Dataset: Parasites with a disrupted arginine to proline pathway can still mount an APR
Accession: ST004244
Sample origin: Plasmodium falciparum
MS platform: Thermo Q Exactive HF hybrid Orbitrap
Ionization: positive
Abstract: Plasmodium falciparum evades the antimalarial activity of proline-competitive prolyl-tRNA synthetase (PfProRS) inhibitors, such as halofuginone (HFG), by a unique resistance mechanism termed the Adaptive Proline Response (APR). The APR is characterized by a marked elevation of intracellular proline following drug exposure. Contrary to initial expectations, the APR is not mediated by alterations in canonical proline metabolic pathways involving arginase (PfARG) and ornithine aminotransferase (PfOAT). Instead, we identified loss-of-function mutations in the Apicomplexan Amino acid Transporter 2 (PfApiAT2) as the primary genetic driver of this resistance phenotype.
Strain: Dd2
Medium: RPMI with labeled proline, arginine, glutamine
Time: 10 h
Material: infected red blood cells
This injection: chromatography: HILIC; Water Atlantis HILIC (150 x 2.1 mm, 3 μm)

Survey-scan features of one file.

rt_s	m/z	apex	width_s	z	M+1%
338	740.521	1.1e7	4	1	46
339	738.506	4.9e6	3	1	45
340	744.552	1.3e7	3	1	46
340	198.185	4.5e6	3	-	-
341	742.537	8.4e6	3	1	47
341	746.568	6.0e6	3	1	46
343	718.536	2.5e7	3	1	42
343	716.521	1.2e7	4	1	43
344	214.089	2.3e7	1	-	-
344	714.505	5.4e6	4	1	42
345	214.089	2.4e7	2	-	-
345	690.505	4.7e6	3	1	40
347	332.330	5.1e6	3	1	25
348	214.089	2.5e7	2	-	-
348	346.309	1.2e7	6	1	26
350	304.299	1.3e7	3	1	22
353	316.320	5.9e6	5	1	20
355	318.278	1.3e7	7	1	23
355	214.089	2.3e7	4	-	-
357	214.089	2.7e7	3	-	-
358	288.289	2.6e7	6	1	18
358	348.325	1.4e7	9	1	25
358	186.221	1.5e7	1	1	20
359	198.185	5.8e6	22	1	14
360	130.159	1.6e7	1	-	-
360	187.225	4.7e6	1	1	10
360	130.159	3.3e7	1	-	-
360	230.247	5.4e6	5	1	14
361	214.089	2.7e7	3	1	0
361	186.221	5.5e7	3	1	11
361	187.225	7.3e6	2	1	1
362	130.159	8.0e7	3	1	9
363	187.225	5.5e6	2	-	-
363	320.258	4.6e6	6	1	23
364	130.159	7.8e7	3	-	-
365	320.294	2.1e7	6	1	22
365	244.092	5.3e6	2	-	-
365	131.162	4.7e6	3	-	-
365	112.051	7.1e6	1	-	-
366	244.092	5.9e6	2	1	10
366	288.289	1.7e7	5	-	-
367	112.050	7.4e6	3	1	5
367	186.221	2.6e7	5	1	13
367	306.242	1.0e7	6	1	18
367	130.159	2.4e7	1	-	-
368	214.089	2.6e7	2	-	-
371	214.089	2.8e7	13	1	0
371	130.159	1.1e7	3	-	-
371	112.050	4.9e6	1	1	7
372	130.159	1.3e7	1	1	0
372	186.221	2.0e7	4	-	-
372	112.050	1.1e7	3	-	-
373	130.159	1.1e7	2	1	0
373	292.226	1.4e7	6	1	19
379	186.221	1.7e7	4	-	-
382	198.185	5.8e6	35	-	-
382	214.089	2.4e7	1	-	-
382	278.211	1.7e7	6	1	18
385	186.221	1.5e7	9	-	-
387	214.089	2.4e7	10	-	-
394	186.221	1.3e7	8	-	-
395	195.036	4.7e6	8	1	6
395	264.195	1.6e7	5	1	17
396	214.089	2.4e7	8	-	-
402	782.567	3.3e7	4	1	48
402	214.089	1.8e7	2	-	-
403	780.552	1.1e7	3	1	47
403	786.598	7.8e7	4	1	47
404	788.613	8.3e7	3	1	45
404	214.089	2.1e7	2	-	-
404	784.583	3.1e7	4	1	46
406	214.089	1.7e7	4	1	1
406	774.599	1.2e7	4	1	49
407	760.582	2.6e8	5	1	45
407	84.508	5.9e6	4	-	-
408	758.567	7.0e7	4	1	46
408	84.508	7.6e6	4	-	-
409	746.568	1.9e7	4	1	47
409	756.552	1.3e7	4	1	43
409	763.600	4.3e6	3	1	28
410	733.556	2.6e7	3	-	-
410	732.552	5.9e7	3	-	-
411	734.568	9.4e7	3	1	44
411	730.537	9.7e6	3	1	46
411	720.552	1.1e7	3	1	38
412	214.089	1.6e7	3	-	-
412	706.536	2.0e7	3	1	42
412	704.521	8.8e6	3	1	43
413	214.089	1.6e7	1	-	-
413	186.221	5.5e6	4	-	-
414	186.221	6.5e6	3	-	-
416	128.131	8.8e6	1	1	9
416	174.136	4.9e7	4	1	10
416	173.130	4.9e6	3	1	7
417	128.131	8.6e6	4	1	9
417	214.089	2.5e7	3	-	-
419	250.180	1.1e7	5	1	16
419	186.221	6.6e6	4	1	15
420	214.089	1.9e7	3	-	-
420	198.185	4.5e6	15	1	13
